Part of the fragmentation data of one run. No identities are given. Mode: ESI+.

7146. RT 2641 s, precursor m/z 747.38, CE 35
VS (>60%): [710.229]
S (25-60%): [705.673]
M (5-25%): [728.822, 721.701, 720.434, 717.313, 711.206, 699.110, 692.602, 688.002, 685.306, 682.742, 673.060, 663.456, 660.933, 640.862, 611.187, 529.303]
W (<5%): [733.693, 718.559, 709.243, 666.907, 613.529, 589.284, 586.387, 577.241, 450.420, 429.440]

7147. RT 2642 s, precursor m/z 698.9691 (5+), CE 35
VS (>60%): [521.591]
S (25-60%): [849.372, 817.990, 637.547]
M (5-25%): [1993.348, 1990.585, 1987.163, 1982.484, 1965.489, 1857.605, 1793.120, 1226.090, 946.570, 850.109, 818.679, 817.374, 815.692, 814.860, 811.550, 759.643, 758.692, 731.020, 730.155, 630.492, 522.590, 473.983, 408.776]
W (<5%): [749.350]

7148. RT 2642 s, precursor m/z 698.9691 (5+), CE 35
VS (>60%): [1986.005, 817.859, 521.523]
S (25-60%): [637.393]
M (5-25%): [1982.652, 981.818, 946.528, 907.652, 849.489, 817.109, 815.380, 758.518, 753.232, 730.445, 630.434, 473.837]
W (<5%): [1995.005, 1905.737, 947.668, 935.511, 822.603, 811.121, 774.339, 653.024, 651.674, 522.491, 474.438, 408.396]

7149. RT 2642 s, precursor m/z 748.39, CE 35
VS (>60%): [710.517, 706.104]
M (5-25%): [692.984, 688.463]
W (<5%): [734.187, 732.688, 731.699, 713.153, 711.284, 707.450, 704.272, 685.575, 671.941]

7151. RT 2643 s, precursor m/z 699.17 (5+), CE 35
VS (>60%): [817.859, 521.591]
S (25-60%): [849.442, 637.418]
M (5-25%): [1970.741, 1045.462, 981.394, 947.566, 946.593, 907.832, 816.684, 815.410, 753.296, 742.694, 651.601, 630.575, 522.680, 474.003, 464.187, 408.452]
W (<5%): [1990.122, 893.385, 843.546, 812.531, 811.786, 774.327, 773.426, 730.541]

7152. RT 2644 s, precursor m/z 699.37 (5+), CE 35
VS (>60%): [817.683, 521.530]
S (25-60%): [849.778, 637.510]
M (5-25%): [1988.138, 1973.900, 1958.658, 1924.227, 1888.918, 1226.277, 1095.395, 981.263, 946.689, 935.488, 849.177, 821.791, 818.344, 815.788, 771.524, 753.159, 730.272, 724.328, 632.916, 630.633, 522.514, 512.578, 474.460, 473.797]

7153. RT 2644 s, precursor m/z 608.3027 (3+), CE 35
VS (>60%): [747.770, 596.520]
S (25-60%): [925.376, 834.844, 822.506, 770.464, 679.216, 657.357, 597.203, 575.116, 570.291]
M (5-25%): [1054.536, 926.409, 848.282, 825.897, 797.276, 785.654, 748.627, 738.826, 709.354, 669.825, 658.494, 593.340, 587.807, 584.081, 565.584, 558.118, 498.842]

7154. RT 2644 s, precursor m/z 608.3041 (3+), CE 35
VS (>60%): [747.706, 657.378, 596.925]
S (25-60%): [925.276, 834.394, 822.474, 770.394, 709.445, 679.108, 596.297, 583.881, 575.082, 565.684]
M (5-25%): [1053.575, 926.324, 835.072, 823.419, 797.255, 748.544, 669.839, 658.365, 591.333, 590.487, 587.392, 570.322, 531.864, 498.944, 328.042]

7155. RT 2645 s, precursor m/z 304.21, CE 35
VS (>60%): [245.075]
S (25-60%): [227.052, 144.945]
M (5-25%): [287.150, 262.782, 241.139, 142.923, 125.014]
W (<5%): [294.914, 287.928, 278.334, 272.331, 269.181, 268.062, 255.172, 160.928, 102.896, 96.896]

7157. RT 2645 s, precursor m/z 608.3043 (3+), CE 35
VS (>60%): [747.787, 596.511]
S (25-60%): [925.418, 834.606, 770.537, 657.430, 583.961, 565.747, 498.917]
M (5-25%): [1054.606, 1053.552, 926.671, 835.418, 822.374, 748.673, 738.829, 709.371, 678.909, 670.118, 658.428, 615.150, 597.178, 590.299, 575.135, 569.930, 559.831, 531.962, 450.045]

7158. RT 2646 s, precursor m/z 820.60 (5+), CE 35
VS (>60%): [1998.647, 1994.509, 1973.646, 909.426, 805.685]
S (25-60%): [1970.339, 1887.765, 1876.151, 1006.356, 974.671, 968.810, 965.696, 963.524, 926.248, 919.671, 901.186, 802.340, 783.750]
M (5-25%): [1927.023, 992.953, 921.619, 905.628, 842.253, 834.140, 773.669, 756.117, 744.907, 598.056]

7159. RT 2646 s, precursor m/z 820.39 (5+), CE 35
VS (>60%): [1972.339]
S (25-60%): [1993.711, 974.715, 919.544, 909.720, 805.618]
M (5-25%): [1987.117, 1980.275, 1123.493, 1054.875, 1010.919, 992.577, 986.743, 968.927, 963.385, 943.988, 938.022, 926.191, 923.442, 920.516, 905.331, 842.378, 802.597, 801.969, 755.555, 751.573, 744.944, 562.564]

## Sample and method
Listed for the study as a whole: food metagenome, blank sample
Instrument: LTQ-FT (Thermo Fisher Scientific)
Run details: food: Pork sausage Vienna; organism: food metagenome
Dataset: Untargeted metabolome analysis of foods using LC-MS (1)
